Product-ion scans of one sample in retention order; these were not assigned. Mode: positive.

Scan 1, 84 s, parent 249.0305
207.016;100|189.006;75|136.061;22|98.977;22|116.990;19
146.975;16|183.018;16|141.995;15|225.998;14|170.993;14
124.974;13|136.007;13|128.987;12|133.019;12|178.916;11
143.004;11|232.109;11|159.008;10|176.981;10|165.010;10
213.935;10|225.029;10

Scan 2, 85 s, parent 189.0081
189.009;100|98.976;66|116.987;35|165.010;25|128.985;20
179.023;18|147.119;14|84.959;12|100.993;11|153.050;11
135.000;10|138.988;9|101.008;8|117.990;8|132.102;8
159.096;7|163.016;7|119.002;7|130.959;7|142.997;7
144.983;7

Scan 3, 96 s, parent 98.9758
98.975;100

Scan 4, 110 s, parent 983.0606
922.012;100|923.003;23|552.271;10|595.539;10|789.981;9
850.697;8|423.945;8|321.932;8|440.074;8|927.527;7
212.913;7|759.444;7|816.813;7|330.059;6|273.112;6
755.377;6|820.825;6|194.972;6|832.784;6|924.005;6
232.923;5|691.053;5

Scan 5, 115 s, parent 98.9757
98.976;100|98.862;3

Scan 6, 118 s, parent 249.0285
207.017;100|189.011;50|143.002;21|208.030;16|153.978;12
137.061;11|98.962;11|214.147;10|249.031;10|191.021;9
230.994;9|190.011;8|222.004;8|225.030;8|147.000;8
130.881;6|99.895;5|200.999;4

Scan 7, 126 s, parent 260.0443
177.006;100|98.976;90|158.998;55|195.022;32|237.032;32
116.985;26|219.018;19|200.001;14|215.986;14|225.065;14
158.008;13|245.126;13|160.005;13|134.994;12|226.968;12
116.964;11|140.144;11|180.922;11|173.985;11|171.038;11
234.992;11|127.053;10

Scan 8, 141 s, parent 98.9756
98.976;100|99.325;4

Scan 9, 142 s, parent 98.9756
98.976;100|75.706;1

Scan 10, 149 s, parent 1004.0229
944.000;100|944.954;21|771.907;16|461.896;14|502.411;14
827.839;13|187.062;12|946.022;12|444.909;11|466.846;11
833.640;11|609.212;10|921.986;10|80.950;9|86.906;9
906.449;9|655.443;8|986.915;8|827.913;8|832.410;8
902.024;7|496.891;7

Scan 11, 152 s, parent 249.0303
207.017;100|189.008;37|161.014;16|136.065;15|191.020;14
206.032;13|187.060;10|206.969;9|129.073;8|175.152;8
224.988;8|229.985;8|179.026;8|238.954;7|158.999;7
212.073;7|205.018;6|115.963;6|146.999;6|206.059;6
93.069;5

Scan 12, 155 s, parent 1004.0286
943.999;100|944.990;39|580.744;21|642.264;18|83.026;14
798.416;14|525.255;13|873.426;13|751.977;12|790.867;12
218.069;11|520.953;11|639.395;10|553.805;10|186.229;9
684.831;9|749.884;8|815.587;8|921.983;7|242.085;7
944.877;7|226.099;6

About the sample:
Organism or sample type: Mus musculus
Instrument: Bruker impact HD (Q-TOF)
Study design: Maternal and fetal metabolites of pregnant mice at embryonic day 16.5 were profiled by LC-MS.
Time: embryonic day 16.5
Title: Maternal and fetal metabolites GF/SPF E16.5 (mouse)
Keywords: Fetomaternal, Germ-Free, Pregnancy, Microbiome
